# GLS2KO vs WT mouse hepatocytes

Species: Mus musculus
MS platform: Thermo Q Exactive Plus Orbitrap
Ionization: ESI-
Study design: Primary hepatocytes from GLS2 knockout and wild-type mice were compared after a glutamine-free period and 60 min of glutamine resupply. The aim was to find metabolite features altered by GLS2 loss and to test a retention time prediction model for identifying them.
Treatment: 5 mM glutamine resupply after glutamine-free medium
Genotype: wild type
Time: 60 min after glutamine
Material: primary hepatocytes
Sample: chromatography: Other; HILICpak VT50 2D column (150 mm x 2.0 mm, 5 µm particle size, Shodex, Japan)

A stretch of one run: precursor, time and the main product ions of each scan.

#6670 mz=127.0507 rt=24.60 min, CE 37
         M/Z     Height %
     126.905          100

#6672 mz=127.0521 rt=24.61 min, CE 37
         M/Z     Height %
     126.905          100

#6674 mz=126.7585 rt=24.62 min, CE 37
         M/Z     Height %
     126.905          100

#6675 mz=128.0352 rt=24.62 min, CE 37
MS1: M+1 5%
         M/Z     Height %
      72.417           29
      76.754           17
     128.035          100

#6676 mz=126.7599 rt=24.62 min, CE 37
         M/Z     Height %
     126.905          100
     127.049            1

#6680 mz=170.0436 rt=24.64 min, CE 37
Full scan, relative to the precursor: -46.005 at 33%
         M/Z     Height %
      53.468            7
      57.329            6
      64.266            6
      65.280            7
      94.415            8
     100.575            8
     102.056          100
     128.035           12
     130.722            7

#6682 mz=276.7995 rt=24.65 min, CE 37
         M/Z     Height %
     126.905          100
     276.800           80

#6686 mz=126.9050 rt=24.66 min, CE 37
         M/Z     Height %
     126.905          100

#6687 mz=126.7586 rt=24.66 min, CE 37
         M/Z     Height %
     126.905          100

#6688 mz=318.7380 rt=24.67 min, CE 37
         M/Z     Height %
      76.852            3
      94.329            4
     117.036            3
     126.905           29
     244.417            4
     318.738          100

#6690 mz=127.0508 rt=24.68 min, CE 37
         M/Z     Height %
     126.905          100

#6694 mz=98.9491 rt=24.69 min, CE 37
         M/Z     Height %
      82.954            5
      98.949          100

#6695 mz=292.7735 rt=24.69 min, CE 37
         M/Z     Height %
     126.905          100
     292.773           31

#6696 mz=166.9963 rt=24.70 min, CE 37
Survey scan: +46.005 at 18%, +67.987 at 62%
         M/Z     Height %
      73.030          100
      86.970           21
      98.949           26
     157.193           26
     166.997           89

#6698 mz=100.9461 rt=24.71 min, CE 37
         M/Z     Height %
      70.990            1
      84.951            4
     100.946          100

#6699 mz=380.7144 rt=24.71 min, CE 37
         M/Z     Height %
     126.905          100
     380.715           14

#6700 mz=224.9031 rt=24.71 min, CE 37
         M/Z     Height %
      76.068            2
     121.857            2
     126.905          100
     224.903            3

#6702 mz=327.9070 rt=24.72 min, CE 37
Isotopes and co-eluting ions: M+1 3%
         M/Z     Height %
     126.905          100

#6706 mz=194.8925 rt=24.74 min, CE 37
         M/Z     Height %
     126.905          100
     194.892            3

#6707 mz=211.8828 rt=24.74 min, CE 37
         M/Z     Height %
      63.651            4
      71.377            9
      71.381            9
      83.259            4
      91.292            5
     126.905          100

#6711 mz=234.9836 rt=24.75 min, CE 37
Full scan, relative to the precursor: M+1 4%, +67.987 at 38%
         M/Z     Height %
      51.078            4
      71.881            9
      73.030            6
      78.045            4
      95.935            4
     126.906            5
     162.004            5
     166.996          100
     189.873            4
     199.243            4

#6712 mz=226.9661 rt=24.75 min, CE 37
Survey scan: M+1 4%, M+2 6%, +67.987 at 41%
         M/Z     Height %
      99.926           12
     102.989           42
     130.984           95
     157.902            9
     158.979          100

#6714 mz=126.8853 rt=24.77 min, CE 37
         M/Z     Height %
     126.905          100

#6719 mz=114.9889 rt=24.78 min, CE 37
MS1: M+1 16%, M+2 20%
         M/Z     Height %
      53.133            9
      60.285            8
      68.023           11
      72.302           10
      72.306           13
      86.377            9
     102.989          100

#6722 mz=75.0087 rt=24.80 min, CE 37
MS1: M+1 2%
         M/Z     Height %
      72.993            7
      75.009          100

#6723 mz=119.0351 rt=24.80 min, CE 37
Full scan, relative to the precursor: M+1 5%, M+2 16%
         M/Z     Height %
      60.992           48
      68.115           45
      69.442           50
      72.558           76
      72.993          100
      80.313           46
     108.158           51
     119.035           87

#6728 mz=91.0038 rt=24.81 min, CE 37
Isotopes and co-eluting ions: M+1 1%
         M/Z     Height %
      52.001           65
      53.014           83
      54.079          100
      54.954           77
      56.971           80
      57.009           70
      57.046           77
      65.964           74
      74.007           84
      74.057           66
      80.868           76
      83.884           69

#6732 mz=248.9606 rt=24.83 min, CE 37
         M/Z     Height %
      98.949          100
     112.986            3
     126.905           11

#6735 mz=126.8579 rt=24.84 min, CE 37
         M/Z     Height %
     126.905          100

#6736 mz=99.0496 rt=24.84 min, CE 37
         M/Z     Height %
      82.954          100

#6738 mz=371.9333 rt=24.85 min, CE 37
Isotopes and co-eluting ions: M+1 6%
         M/Z     Height %
     126.905          100

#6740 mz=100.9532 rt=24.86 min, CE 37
         M/Z     Height %
      84.951          100

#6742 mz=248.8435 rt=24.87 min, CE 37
         M/Z     Height %
      98.949          100
     126.905           11
     248.844           14

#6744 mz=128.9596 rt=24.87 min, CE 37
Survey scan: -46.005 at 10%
         M/Z     Height %
      55.724           97
      58.789          100
      87.966           92

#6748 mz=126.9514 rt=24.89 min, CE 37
         M/Z     Height %
     126.905          100
     127.049            1

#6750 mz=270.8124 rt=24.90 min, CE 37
         M/Z     Height %
     126.905          100

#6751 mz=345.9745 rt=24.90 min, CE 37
         M/Z     Height %
     100.946          100
     164.826           20
     172.140           23
     233.220           19
     242.915           21
     333.302           20

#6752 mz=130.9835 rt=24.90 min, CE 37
         M/Z     Height %
      60.929           94
      89.024           95
      91.874          100

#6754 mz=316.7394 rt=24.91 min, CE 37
         M/Z     Height %
      71.019            7
      96.100            1
     107.046            1
     112.986            5
     126.905           46
     164.210            1
     186.233            1
     206.874            1
     215.112            1
     286.823            1
     316.740          100

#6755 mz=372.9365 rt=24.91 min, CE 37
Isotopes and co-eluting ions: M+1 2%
         M/Z     Height %
      66.638            2
      72.423            4
      72.427            2
     126.905          100

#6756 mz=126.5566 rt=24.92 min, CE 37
         M/Z     Height %
     126.905          100

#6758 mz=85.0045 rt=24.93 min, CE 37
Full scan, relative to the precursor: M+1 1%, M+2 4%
         M/Z     Height %
      52.234            5
      64.788            5
      69.979            5
      85.004          100

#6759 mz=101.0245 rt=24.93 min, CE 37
         M/Z     Height %
      84.951          100

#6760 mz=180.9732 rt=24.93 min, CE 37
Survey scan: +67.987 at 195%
         M/Z     Height %
      59.014          100
      59.032           54
     109.883           60
     167.019           73
     174.116           67

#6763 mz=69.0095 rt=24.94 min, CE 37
         M/Z     Height %
      56.786           17
      69.009          100

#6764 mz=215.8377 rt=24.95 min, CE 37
         M/Z     Height %
      96.118            4
     119.986            4
     126.905           34
     215.838          100

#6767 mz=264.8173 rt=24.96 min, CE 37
         M/Z     Height %
      59.088            7
      67.981            6
      98.949          100
     126.905           58
     166.997           12

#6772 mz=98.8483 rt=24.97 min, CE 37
         M/Z     Height %
      82.954          100

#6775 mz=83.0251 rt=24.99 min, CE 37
         M/Z     Height %
      71.080           47
      73.086            7
      83.025          100

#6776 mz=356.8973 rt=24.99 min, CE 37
         M/Z     Height %
      50.559            4
     110.412            4
     126.905          100
     135.667            3

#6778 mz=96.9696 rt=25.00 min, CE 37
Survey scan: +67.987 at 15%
         M/Z     Height %
      61.454            2
      73.420            3
      78.362            2
      78.959          100
      86.596            2
      96.970           11

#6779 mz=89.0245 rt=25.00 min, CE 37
         M/Z     Height %
      50.113           23
      67.668           23
      73.108           27
      77.590           24
      89.025          100

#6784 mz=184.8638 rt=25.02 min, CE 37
         M/Z     Height %
      51.241            4
      51.466            4
      56.369            4
      60.309            4
      62.583            4
      65.504            4
     107.582            5
     112.813            5
     126.905          100
     139.806            5
     184.864           20

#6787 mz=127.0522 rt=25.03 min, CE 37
         M/Z     Height %
     126.905          100

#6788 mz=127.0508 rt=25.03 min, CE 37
         M/Z     Height %
     126.905          100
     127.049            1

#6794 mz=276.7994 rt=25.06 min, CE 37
         M/Z     Height %
     126.905          100
     276.800           67

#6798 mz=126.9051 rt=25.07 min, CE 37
         M/Z     Height %
     126.905          100

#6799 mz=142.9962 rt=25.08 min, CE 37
         M/Z     Height %
      65.900            8
      75.009          100
      86.990            9
     114.989           20

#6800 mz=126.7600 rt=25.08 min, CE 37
         M/Z     Height %
     126.905          100
     127.049            1

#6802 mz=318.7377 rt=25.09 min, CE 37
         M/Z     Height %
     126.905           23
     225.153            3
     300.845            3
     318.738          100

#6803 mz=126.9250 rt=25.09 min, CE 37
         M/Z     Height %
     126.905          100
     127.049            1

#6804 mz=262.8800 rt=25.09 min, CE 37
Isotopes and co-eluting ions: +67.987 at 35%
         M/Z     Height %
      56.723           12
      79.268           13
     126.905          100
     128.263           13
     183.967           12
     194.893           21

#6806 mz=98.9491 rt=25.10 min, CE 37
         M/Z     Height %
      82.954            5
      98.949          100

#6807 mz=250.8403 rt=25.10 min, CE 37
         M/Z     Height %
     100.946          100
     126.905            9
     250.841           18

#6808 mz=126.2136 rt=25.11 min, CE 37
         M/Z     Height %
      50.874           27
      52.986           24
      70.745           29
      93.817           34
     126.215          100

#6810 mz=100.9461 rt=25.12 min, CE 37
         M/Z     Height %
      84.951            5
     100.946          100

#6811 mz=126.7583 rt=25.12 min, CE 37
         M/Z     Height %
     126.905          100

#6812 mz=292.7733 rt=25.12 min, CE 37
         M/Z     Height %
     126.905          100
     292.774           27

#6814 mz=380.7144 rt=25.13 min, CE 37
         M/Z     Height %
     126.905          100
     380.715           13

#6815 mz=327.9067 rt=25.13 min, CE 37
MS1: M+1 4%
         M/Z     Height %
     126.905          100

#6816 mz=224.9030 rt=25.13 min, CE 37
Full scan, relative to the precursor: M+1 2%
         M/Z     Height %
     100.946            2
     126.905          100
     224.904            2

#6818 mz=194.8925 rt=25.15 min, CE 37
         M/Z     Height %
      71.142            2
     126.905          100
     194.893            3

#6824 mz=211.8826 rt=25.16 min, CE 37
         M/Z     Height %
     123.908            2
     126.905          100
     211.883            5

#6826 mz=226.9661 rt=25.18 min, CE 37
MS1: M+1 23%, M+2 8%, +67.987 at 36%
         M/Z     Height %
      74.029            6
      94.891            6
     102.989           14
     130.984           69
     158.979          100
